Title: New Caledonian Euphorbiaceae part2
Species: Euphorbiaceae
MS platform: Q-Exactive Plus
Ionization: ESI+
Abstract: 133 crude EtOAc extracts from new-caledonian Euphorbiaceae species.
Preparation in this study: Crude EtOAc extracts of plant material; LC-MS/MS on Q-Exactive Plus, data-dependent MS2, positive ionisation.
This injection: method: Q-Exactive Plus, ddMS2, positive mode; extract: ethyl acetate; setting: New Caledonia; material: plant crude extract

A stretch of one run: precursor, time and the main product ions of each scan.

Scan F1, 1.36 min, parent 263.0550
55.0185 7
79.0219 8
147.0439 22
161.0598 7
174.0312 7
175.0388 31
179.0702 7
180.0052 7
189.0542 15
192.0416 7
193.0500 11
195.0287 100
202.0260 13
203.0334 7
207.0653 14
217.0496 25
220.0362 12
227.0338 12
230.0204 20
235.0592 15
245.0444 42
263.0547 12

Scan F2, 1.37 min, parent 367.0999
64.9772 4
64.9809 11
80.1144 2
147.0050 3
162.0285 28
227.0524 8
367.0998 100

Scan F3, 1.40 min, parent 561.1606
219.0286 11
231.0287 63
243.0288 30
249.0389 17
257.0438 16
261.0393 26
273.0392 55
285.0393 100
291.0497 28
297.0389 26
297.0750 31
299.0551 15
315.0496 19
327.0494 64
339.0496 28
345.0601 17
351.0864 18
357.0598 18
363.0717 34
369.0605 14
387.0717 13
405.0826 12

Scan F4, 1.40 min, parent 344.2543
64.0420 17
69.0703 2
89.0602 15
96.0813 5
114.0916 100
131.1178 20
133.0858 5
227.1752 37
228.1595 14
244.2017 14
326.2429 14
327.2267 13

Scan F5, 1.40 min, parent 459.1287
85.0287 3
147.0440 3
189.0183 6
195.0289 8
205.0131 7
207.0288 30
219.0288 58
220.0321 5
223.0238 8
225.0392 11
233.0444 15
257.0447 4
261.0392 100
262.0428 10
273.0393 23
275.0543 3
285.0391 15
291.0497 8
303.0498 22
321.0601 8
327.0852 4
339.0819 3

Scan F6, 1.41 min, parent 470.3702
69.0705 4
96.0811 22
113.1076 8
114.0916 100
131.1180 21
209.1648 46
226.1913 20
227.1753 95
228.1596 13
228.1793 5
244.2019 49
322.2487 35
339.2748 14
340.2587 40
341.2678 5
357.2858 48
358.2884 6
435.3350 5
452.3605 18
453.3437 24
454.3456 5
470.3701 48

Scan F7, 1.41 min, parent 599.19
207.0290 45
208.0323 22
219.0294 63
220.0326 45
225.0400 21
231.0287 41
232.0324 31
237.0401 31
261.0388 100
262.0426 71
263.0450 23
273.0398 43
274.0426 59
285.0394 52
286.0432 55
292.0531 31
298.0423 20
298.0796 21
303.0502 31
304.0536 26
327.0493 34
328.0548 61

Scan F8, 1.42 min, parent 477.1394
64.0810 9
64.0845 30
189.0182 12
191.0346 4
195.0288 19
207.0287 53
219.0289 95
220.0323 4
223.0244 4
225.0392 13
233.0446 15
237.0392 95
238.0430 5
247.0599 3
261.0393 100
262.0418 9
273.0394 28
285.0390 12
291.0500 15
303.0492 22
321.0605 13
327.0854 3

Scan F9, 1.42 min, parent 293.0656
85.0290 37
159.0439 70
179.0340 16
187.0389 59
191.0338 21
191.0704 21
193.0496 49
195.0287 35
204.0416 18
205.0498 30
215.0340 67
216.0408 22
217.0488 15
219.0652 100
221.0444 81
233.0450 26
243.0293 17
247.0600 96
260.0309 20
263.0543 46
275.0547 39
293.0655 24

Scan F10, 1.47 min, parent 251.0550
119.0493 6
145.0284 4
147.0441 13
149.0601 4
162.0307 4
163.0387 4
173.0237 8
175.0387 18
177.0546 32
190.0262 7
191.0338 36
192.0394 4
205.0495 100
206.0527 7
218.0207 2
219.0287 34
233.0210 2
233.0442 60
234.0483 5

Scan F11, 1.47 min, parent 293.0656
85.0288 46
154.9419 23
159.0441 84
187.0388 76
191.0339 30
191.0695 29
193.0492 52
195.0289 42
204.0413 23
205.0491 37
215.0338 74
216.0401 23
219.0649 83
221.0447 100
229.0495 29
232.0365 24
233.0443 32
243.0285 24
247.0600 84
263.0551 45
275.0544 48
293.0656 25

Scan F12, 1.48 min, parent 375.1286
53.0393 7
69.0340 60
73.0290 6
81.0340 70
85.0289 50
97.0289 23
99.0443 18
103.0392 8
109.0286 100
111.0440 4
127.0391 67
139.0388 67
145.0499 7
163.0392 17
170.0567 4
171.0653 34
187.0603 27
195.0648 6
233.0804 4
261.0764 12
294.9540 4
296.9522 6

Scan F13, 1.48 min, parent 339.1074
103.0393 24
145.0647 9
147.0440 30
169.0493 34
173.0594 22
177.0547 49
181.0863 9
190.0625 10
191.0697 12
201.0542 30
205.0493 22
207.0657 68
209.0442 9
209.0801 10
218.0576 22
219.0653 25
222.0521 32
233.0809 79
235.0600 28
261.0755 100
262.0783 9
279.0872 38

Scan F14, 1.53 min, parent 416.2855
58.9770 3
89.0601 100
133.0858 36
219.2458 3

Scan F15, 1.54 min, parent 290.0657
108.0507 3
123.0442 18
139.0389 60
140.0419 3
142.0652 24
147.0435 4
158.0599 71
163.0391 7
165.0545 3
172.0754 49
186.0541 3
204.0649 12
207.0632 2
223.9491 2
230.0446 77
231.0496 2
244.0600 100
245.0632 4
272.0265 3
272.0551 75
273.0591 5
290.0675 3

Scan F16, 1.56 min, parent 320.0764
65.8906 3
153.0545 3
170.0595 7
198.0545 2
199.0629 19
214.0509 12
214.0858 52
215.0570 7
215.0901 3
226.0279 4
226.0497 100
227.0529 9
230.0804 11
242.0448 13
243.0525 4
244.0594 15
258.0757 71
270.0395 12
274.0704 37
284.0547 7
302.0652 4
320.0765 6

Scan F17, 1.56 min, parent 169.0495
61.0114 5
72.9377 2
79.0219 4
81.0340 6
109.0286 32
111.0076 3
111.0443 4
124.1123 5
126.0313 18
128.9508 2
134.9200 8
141.0546 100
142.0579 3
150.9509 2
154.0261 4
159.0060 4
169.0494 35

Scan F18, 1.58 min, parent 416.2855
87.0445 16
89.0601 100
103.0393 65
133.0858 36

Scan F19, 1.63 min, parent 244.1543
85.0653 80
86.0685 2
113.0599 47
114.0915 100
115.0951 4
132.1020 17
166.9952 4
185.0061 3

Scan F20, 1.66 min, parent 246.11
98.9757 7
131.0496 3
134.9202 11
149.9426 4
150.9515 4
159.0437 14
162.0549 18
167.9540 30
168.9162 18
174.0549 100
185.9644 46
186.0554 7
186.9274 38
187.0387 12
204.0415 9
215.0334 7
219.0656 14
228.1018 94
229.1049 8
230.9068 8
232.0366 3
246.1122 30

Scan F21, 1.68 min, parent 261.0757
64.0336 2
64.0373 5
121.0285 83
167.0338 100
168.0364 4
261.0755 10

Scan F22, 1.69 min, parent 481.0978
69.0340 3
153.0181 100
153.0531 3
154.0213 4
175.0388 6
191.0337 16
193.0494 6
195.0287 16
197.0442 12
205.0493 10
207.0651 5
209.0444 5
215.0334 4
219.0646 9
221.0443 5
223.0594 6
233.0443 23
235.0598 7
245.0441 8
247.0599 7
251.0552 5
263.0547 16

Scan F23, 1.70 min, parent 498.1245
153.0181 100
159.0446 3
175.0383 4
191.0344 19
193.0497 6
195.0288 17
197.0448 17
205.0491 10
207.0645 4
209.0441 4
219.0654 6
221.0452 5
223.0603 13
233.0439 35
234.0478 5
235.0605 5
245.0446 12
247.0584 10
251.0546 13
263.0548 29
275.0554 4
479.2451 4

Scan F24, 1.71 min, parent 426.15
59.0498 32
64.0924 3
85.0287 3
187.0389 100
188.0422 20
191.0335 4
203.0706 3
263.0918 3

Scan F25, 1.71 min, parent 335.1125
139.0390 57
163.0389 5
167.0703 100
177.0550 12
214.0490 4
242.0443 4

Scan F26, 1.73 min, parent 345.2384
69.0704 3
96.0810 7
114.0915 100
115.0752 3
115.0947 3
121.0649 2
132.1021 19
137.0597 10
227.1745 9
228.1590 60
229.1626 5
245.1861 13
327.2277 19

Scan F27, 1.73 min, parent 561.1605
147.0442 12
219.0285 27
231.0289 100
243.0283 52
261.0385 38
273.0395 90
285.0397 28
291.0493 40
297.0380 23
297.0754 51
299.0552 18
309.0662 12
315.0506 42
327.0492 79
339.0483 44
345.0616 37
351.0868 23
357.0604 38
363.0821 24
369.0591 20
381.0943 11
411.1040 19

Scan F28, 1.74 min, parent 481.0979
137.0595 3
153.0181 100
153.0541 3
175.0389 3
181.0491 4
191.0339 18
193.0491 4
195.0284 15
197.0446 8
205.0493 10
207.0644 3
215.0335 4
219.0644 8
221.0438 7
223.0598 7
233.0442 21
235.0600 7
245.0441 8
247.0597 7
251.0552 4
263.0541 16
275.0547 3

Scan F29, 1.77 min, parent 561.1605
147.0443 22
219.0281 29
231.0284 88
243.0283 60
249.0385 30
261.0396 55
273.0392 100
274.0425 23
285.0399 28
291.0494 50
297.0395 33
297.0751 67
315.0496 28
327.0491 70
328.0519 20
339.0487 39
345.0609 28
351.0863 20
357.0594 42
363.0829 25
369.0623 27
387.0739 27

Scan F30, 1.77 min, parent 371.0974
159.0441 14
175.0385 25
191.0336 53
193.0497 27
195.0287 79
197.0445 45
205.0494 41
207.0285 16
207.0654 21
209.0443 17
215.0336 15
217.0499 15
219.0652 54
221.0442 33
223.0246 17
223.0601 19
233.0442 81
235.0598 27
245.0441 50
247.0600 23
263.0550 100
275.0542 17

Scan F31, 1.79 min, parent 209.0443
93.0702 2
121.0284 2
121.0650 8
133.0285 4
149.0234 7
149.0594 4
150.0311 19
153.0544 2
165.0547 6
166.0257 2
177.0182 41
177.0536 6
178.0216 3
181.0494 12
184.9694 3
185.9275 3
186.9280 2
191.0334 2
194.0209 35
195.0246 2
203.9380 6
209.0444 100

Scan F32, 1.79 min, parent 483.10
85.0289 6
153.0183 100
154.0216 47
155.0229 11
177.0182 2
181.0496 8
182.0530 6
197.0444 2
205.0495 3
206.0531 2
209.0446 3
210.0479 2
219.0651 2
220.0686 3
221.0442 2
222.0479 2
233.0443 3
234.0476 3
247.0600 3
248.0639 4
275.0551 3
276.0581 4

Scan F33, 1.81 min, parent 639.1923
147.0439 12
207.0290 17
219.0289 60
231.0288 27
237.0393 25
243.0287 13
255.0301 10
257.0439 12
261.0392 100
273.0394 56
285.0391 60
291.0494 18
297.0385 12
299.0550 14
303.0499 58
321.0613 14
327.0505 59
339.0495 17
363.0714 13
369.0597 17
387.0711 12
393.0972 11

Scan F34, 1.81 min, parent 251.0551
119.0494 7
145.0286 4
147.0442 12
149.0599 5
162.0309 3
163.0392 3
173.0235 8
175.0391 18
177.0548 32
178.0583 2
190.0261 6
191.0340 29
192.0411 4
205.0497 100
206.0534 7
218.0210 3
219.0289 35
220.0323 3
233.0446 67
234.0478 5

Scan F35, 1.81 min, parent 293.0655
159.0442 22
177.0548 10
179.0340 10
187.0391 24
193.0497 16
195.0290 12
204.0419 18
205.0496 26
207.0290 22
215.0341 45
219.0654 63
221.0445 30
232.0369 17
233.0444 23
243.0289 100
244.0356 20
247.0602 58
257.0446 10
260.0317 27
263.0551 48
275.0550 40
293.0656 25

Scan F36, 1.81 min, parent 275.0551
55.0186 20
159.0442 62
171.0442 27
177.0548 18
187.0391 50
199.0392 70
201.0543 26
204.0418 26
205.0496 36
207.0290 24
215.0339 65
216.0417 42
219.0653 66
229.0497 96
230.0565 21
232.0367 40
233.0442 33
243.0288 65
247.0602 80
257.0445 86
260.0317 77
275.0550 100

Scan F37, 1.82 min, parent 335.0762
176.0468 13
179.0341 10
187.0394 17
189.0184 10
199.0390 28
204.0418 27
205.0496 25
215.0342 17
216.0421 15
219.0653 12
229.0500 17
231.0289 27
233.0445 66
243.0294 11
247.0602 53
257.0445 25
261.0389 11
275.0551 100
276.0585 7
289.0709 22
293.0659 7
335.0761 16

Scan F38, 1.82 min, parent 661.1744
319.0447 32
355.0429 38
361.0509 32
373.0533 63
379.0715 35
391.0648 95
403.0652 31
409.0865 39
433.0736 50
439.1059 45
469.0729 40
481.1099 59
487.0849 90
493.1094 32
505.0956 63
511.1221 95
523.1148 100
553.1305 66
571.1390 35
607.1372 31
625.1529 54
643.1608 47

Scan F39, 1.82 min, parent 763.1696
59.0474 5
182.0920 6
242.7354 6
309.0449 26
336.6511 6
351.0554 6
393.0803 100
696.8852 6

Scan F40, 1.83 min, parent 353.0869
55.0186 38
85.0290 41
175.0392 21
181.0497 49
191.0341 23
193.0496 46
195.0290 42
197.0446 59
205.0498 37
209.0447 33
215.0342 30
219.0653 45
221.0447 100
223.0600 33
233.0447 34
243.0289 57
247.0601 69
260.0316 26
263.0551 28
275.0551 87
281.0659 27
293.0659 21

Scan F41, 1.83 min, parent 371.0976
85.0290 49
103.0393 26
133.0286 18
175.0393 18
177.0183 34
181.0494 53
191.0340 37
197.0447 34
205.0499 77
209.0449 36
215.0345 25
219.0291 18
219.0651 50
221.0449 34
229.0495 20
233.0447 100
243.0290 25
247.0607 68
257.0444 20
263.0546 21
275.0548 53
293.0657 24

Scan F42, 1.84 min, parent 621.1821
147.0441 12
207.0287 12
219.0293 50
231.0288 35
243.0287 13
257.0450 19
261.0394 100
273.0399 49
285.0399 81
297.0405 17
299.0549 19
303.0502 55
309.0394 15
315.0505 12
321.0612 14
327.0501 94
339.0444 14
339.0837 12
345.0606 14
369.0593 19
387.0707 17
405.0833 12

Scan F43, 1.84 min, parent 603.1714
147.0444 10
231.0290 35
243.0295 14
255.0286 9
257.0448 14
261.0397 13
273.0396 44
285.0396 72
291.0506 9
297.0397 12
299.0553 19
309.0394 16
315.0499 11
327.0502 100
339.0491 20
345.0608 13
351.0886 10
363.0716 11
369.0600 26
387.0715 21
393.0968 9
405.0835 21

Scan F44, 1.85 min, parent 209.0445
133.0285 18
149.0231 8
149.0597 4
149.0963 3
150.0312 25
153.0546 3
165.0545 5
166.0261 4
167.9540 3
174.9850 3
177.0182 76
177.0532 6
178.0211 5
181.0494 24
184.9691 12
185.9284 10
185.9656 4
186.9286 4
191.0336 14
194.0210 35
203.9386 19
209.0444 100

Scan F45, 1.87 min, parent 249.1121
128.0621 7
129.0700 23
131.0856 35
141.0698 7
143.0855 9
144.0565 7
145.0648 7
157.0647 18
159.0804 80
161.0960 24
170.0722 10
171.0803 17
173.0596 9
187.0753 59
189.0909 33
199.0751 9
204.0780 39
205.0844 7
216.0778 14
221.1170 8
231.1015 24
249.1120 100

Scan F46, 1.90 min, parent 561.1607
64.0057 49
231.0286 82
243.0282 30
249.0395 24
261.0397 31
273.0396 60
291.0485 31
297.0389 38
297.0750 46
299.0532 13
315.0499 15
327.0487 100
339.0495 39
345.0596 20
351.0870 29
357.0596 32
363.0816 26
369.0591 20
375.0726 18
381.0976 15
387.0708 21
405.0837 14

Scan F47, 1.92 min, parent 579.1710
63.8866 30
63.8902 100
75.9639 5
168.2155 6
207.0285 15
219.0278 9
223.0247 9
231.0282 29
243.0281 24
261.0390 13
273.0389 35
285.0392 13
291.0486 26
297.0751 9
303.0497 15
327.0486 24
327.0843 7
339.0477 9
546.4450 7

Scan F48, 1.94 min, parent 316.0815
142.0652 21
172.0756 100
173.0810 5
183.0675 6
184.0757 6
195.0289 6
199.0627 17
200.0700 34
211.0636 12
218.0808 21
227.0576 36
228.0651 89
229.0719 45
238.0503 5
242.0451 17
254.0452 5
256.0602 46
257.0678 100
260.0913 7
272.0909 42
288.0861 63
316.0814 69

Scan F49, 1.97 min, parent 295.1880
53.0721 1
61.0112 3
65.8882 2
65.8914 3
79.0217 2
81.9119 2
195.8742 2
216.9780 10
218.8683 2
225.8859 3
234.9884 50
235.0125 2
235.9885 2
281.7871 2
295.1878 100

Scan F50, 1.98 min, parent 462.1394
64.0567 3
64.0605 3
228.0657 7
285.0629 22
300.0865 100
301.0898 11

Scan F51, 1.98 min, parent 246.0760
158.0600 20
159.0643 1
167.9539 1
168.9166 1
172.0755 1
173.0833 2
174.0910 1
175.0392 2
176.0701 1
185.9645 2
186.0549 9
186.9277 2
200.0707 1
202.0864 5
204.0655 27
205.0688 2
214.0498 16
215.0540 2
218.0810 3
228.0661 1
229.0857 1
246.0759 100

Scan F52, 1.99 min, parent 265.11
114.0915 4
121.0282 2
142.9503 4
175.0388 19
176.0467 5
229.0859 25
230.0889 2
247.0964 100
248.0998 9
265.1079 8

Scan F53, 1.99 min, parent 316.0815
142.0652 19
172.0755 100
173.0805 4
174.0548 3
183.0684 9
200.0705 27
211.0632 12
218.0810 22
228.0653 85
229.0728 41
232.0946 3
238.0495 4
242.0446 12
254.0434 3
256.0604 54
257.0674 32
260.0917 11
273.0629 3
284.0548 4
288.0861 56
289.0901 3
316.0814 54

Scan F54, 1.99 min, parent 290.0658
142.0651 50
153.0181 2
172.0756 73
244.0602 100
245.0639 6
272.0551 90
273.0584 6
290.0657 23

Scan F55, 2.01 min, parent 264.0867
114.0916 33
115.0953 2
142.9504 1
158.0600 2
174.0552 3
175.0390 2
179.0572 2
189.0411 2
191.0576 3
204.0655 33
205.0702 3
206.0449 4
207.0526 68
208.0559 4
217.0369 4
228.1590 1
229.0862 2
232.0604 22
233.0632 2
247.0965 8
249.0632 17
264.0865 100

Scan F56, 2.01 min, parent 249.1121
129.0698 20
131.0857 35
143.0854 13
145.0645 10
157.0649 13
159.0804 79
161.0600 6
161.0961 23
170.0723 9
171.0802 19
173.0599 7
175.0749 6
187.0754 54
188.0810 7
188.9250 11
189.0909 28
199.0751 14
203.0703 8
204.0782 36
216.0786 11
231.1019 22
249.1120 100

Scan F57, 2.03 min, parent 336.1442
236.0913 3
248.0916 3
249.0630 7
261.0996 4
262.0711 3
264.0863 100
265.0899 7
275.1149 3
276.1226 37
277.1260 3
278.1018 6
290.1382 9
318.1331 6
336.1439 10

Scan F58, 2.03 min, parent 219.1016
64.0535 11
129.0700 14
131.0855 26
134.9560 9
141.0697 19
150.9510 7
157.0106 8
157.0646 18
158.0722 6
159.0065 18
159.0804 28
169.0645 13
170.0722 5
174.0674 42
175.0751 10
186.0673 11
189.0909 100
190.0947 8
191.1056 5
192.9621 12
201.0909 37
219.1014 36

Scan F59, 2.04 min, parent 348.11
75.0445 2
114.0915 11
172.0755 4
195.0291 2
200.0707 2
212.0710 2
228.0652 70
229.0714 8
240.0650 4
242.0444 49
243.0480 4
256.0601 45
257.0678 100
258.0714 7
272.0913 7
274.0704 11
284.0555 5
288.0866 8
316.0812 84
317.0846 7
348.1078 2

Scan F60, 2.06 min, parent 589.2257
51.9153 2
55.9617 2
64.8825 19
67.0157 3
129.0003 3
342.9537 2
397.1270 10
436.0452 3
443.1653 9
473.6546 3
538.7651 4
589.2252 100

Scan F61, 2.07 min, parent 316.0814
142.0650 19
159.0680 3
172.0756 78
173.0795 6
183.0679 6
200.0704 23
211.0629 9
218.0810 15
228.0652 100
229.0724 35
232.0963 5
242.0443 40
254.0453 4
256.0602 48
257.0674 42
258.0718 3
260.0914 6
273.0628 5
284.0555 5
288.0861 43
289.0887 5
316.0812 47

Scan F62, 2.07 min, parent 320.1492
63.9144 6
217.0730 9
236.0920 2
237.0785 3
248.0915 99
249.0943 6
254.0810 3
255.0885 2
258.1126 4
269.1046 8
270.1115 12
272.0914 5
286.1063 2
287.1147 17
302.1383 100
303.1420 9
305.1255 2
320.1487 27

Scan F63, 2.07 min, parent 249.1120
128.0620 6
129.0699 20
131.0857 30
133.0648 5
141.0696 7
143.0854 8
144.0569 5
145.0649 7
157.0650 18
159.0804 71
161.0962 20
169.0760 6
170.0725 7
171.0802 14
187.0754 52
189.0910 26
199.0753 10
204.0780 30
205.0844 6
216.0781 10
231.1016 20
249.1120 100
